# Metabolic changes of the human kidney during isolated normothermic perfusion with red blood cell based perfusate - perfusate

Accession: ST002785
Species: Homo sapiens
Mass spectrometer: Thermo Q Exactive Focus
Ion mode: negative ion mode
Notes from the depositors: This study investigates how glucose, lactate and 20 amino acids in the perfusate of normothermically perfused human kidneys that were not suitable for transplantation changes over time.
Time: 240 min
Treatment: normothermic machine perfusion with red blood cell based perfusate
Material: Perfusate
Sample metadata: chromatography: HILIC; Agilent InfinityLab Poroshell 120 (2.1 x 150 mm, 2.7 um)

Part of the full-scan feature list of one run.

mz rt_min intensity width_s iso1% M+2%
222.968 3.67 2.2e5 76 - -
184.005 3.67 1.1e5 25 - -
259.022 3.67 4.0e4 34 - -
186.002 3.68 8.4e4 24 - -
237.008 3.68 5.5e4 25 - -
173.968 3.68 1.4e5 25 - -
176.961 3.69 2.2e5 23 - -
236.092 3.69 5.5e4 15 - -
204.942 3.69 5.0e4 18 - -
201.983 3.70 8.5e4 22 - -
239.913 3.70 8.0e4 25 - -
247.990 3.70 4.6e4 25 - -
279.960 3.70 4.0e4 31 - -
125.024 3.70 3.1e4 23 - -
288.922 3.71 7.8e4 16 - -
215.041 3.71 3.5e4 23 - -
315.893 3.71 3.2e4 21 - -
157.944 3.71 2.8e4 25 - -
286.925 3.72 6.7e4 20 - -
166.022 3.72 7.0e4 54 - -
237.916 3.73 1.1e5 24 - -
175.964 3.73 6.4e4 23 - -
142.925 3.73 5.5e4 26 - -
437.972 3.73 5.8e4 33 - -
154.881 3.73 5.5e4 39 - -
212.839 3.73 3.7e4 38 - -
152.883 3.74 1.6e5 44 - -
202.108 3.75 3.3e4 18 - -
161.935 3.76 2.3e5 26 - -
160.043 3.76 1.8e5 21 - -
277.059 3.76 1.5e5 29 - -
131.035 3.76 8.1e4 14 - -
162.934 3.76 5.1e4 25 - -
243.135 3.76 4.1e4 32 - -
131.071 3.77 6.8e4 164 - -
279.056 3.77 4.9e4 29 - -
134.047 3.77 2.9e4 27 - -
150.886 3.79 1.5e5 43 - -
265.039 3.81 4.7e4 21 - -
266.804 3.82 3.9e4 28 - -
187.072 3.82 2.9e4 29 - -
231.802 3.84 3.5e4 20 - -
270.798 3.84 4.7e4 30 - -
335.037 3.85 1.4e5 22 - -
333.040 3.85 1.4e5 23 - -
370.158 3.85 7.0e4 30 - -
124.984 3.85 5.7e4 37 - -
267.036 3.85 4.5e4 20 - -
263.103 3.85 4.1e4 22 - -
382.010 3.86 1.1e5 48 - -
229.119 3.86 7.6e4 38 - -
215.033 3.87 1.3e5 50 - -
268.801 3.87 6.5e4 29 - -
208.845 3.87 5.3e4 39 - -
405.132 3.88 1.6e5 29 - -
380.013 3.88 1.5e5 49 - -
226.996 3.88 9.5e4 49 - -
439.969 3.88 5.8e4 32 - -
337.034 3.88 4.7e4 23 - -
261.087 3.89 1.6e5 24 - -
217.030 3.89 5.2e4 38 - -
263.084 3.89 5.1e4 24 - -
407.128 3.90 5.7e4 27 - -
192.033 3.90 4.6e4 29 - -
162.939 3.90 3.0e4 26 - -
189.113 3.91 3.8e4 28 - -
236.799 3.92 4.1e4 21 - -
230.801 3.92 4.6e4 23 - -
233.799 3.92 2.8e4 21 - -
297.064 3.93 3.6e4 23 - -
211.977 3.94 5.6e4 34 - -
228.993 3.94 3.5e4 33 - -
134.938 3.94 3.1e4 6 - -
138.890 3.94 7.8e4 57 - -
157.036 3.94 6.7e4 27 - -
134.854 3.94 2.9e4 2 - -
228.803 3.95 3.1e4 22 - -
126.031 3.95 3.1e4 34 - -
174.023 3.97 4.5e4 29 - -
234.803 3.97 3.9e4 19 - -
210.842 3.97 7.8e4 39 - -
406.135 3.97 3.7e4 24 - -
172.073 3.99 4.6e4 29 - -
157.027 3.99 3.9e4 30 - -
261.822 3.99 5.0e4 14 - -
255.822 3.99 4.2e4 12 - -
129.019 3.99 4.0e4 50 - -
263.817 3.99 3.5e4 15 - -
157.976 4.00 6.7e4 49 - -
188.093 4.00 3.7e4 36 - -
134.937 4.02 3.4e4 3 - -
121.944 4.03 1.7e5 68 - -
258.822 4.04 4.3e4 14 - -
259.820 4.04 4.1e4 15 - -
113.048 4.05 7.1e4 29 - -
257.820 4.05 4.3e4 16 - -
119.985 4.05 3.1e4 53 - -
265.942 4.06 3.0e4 24 - -
237.861 4.06 3.0e4 32 - -
155.865 4.09 3.8e4 32 - -
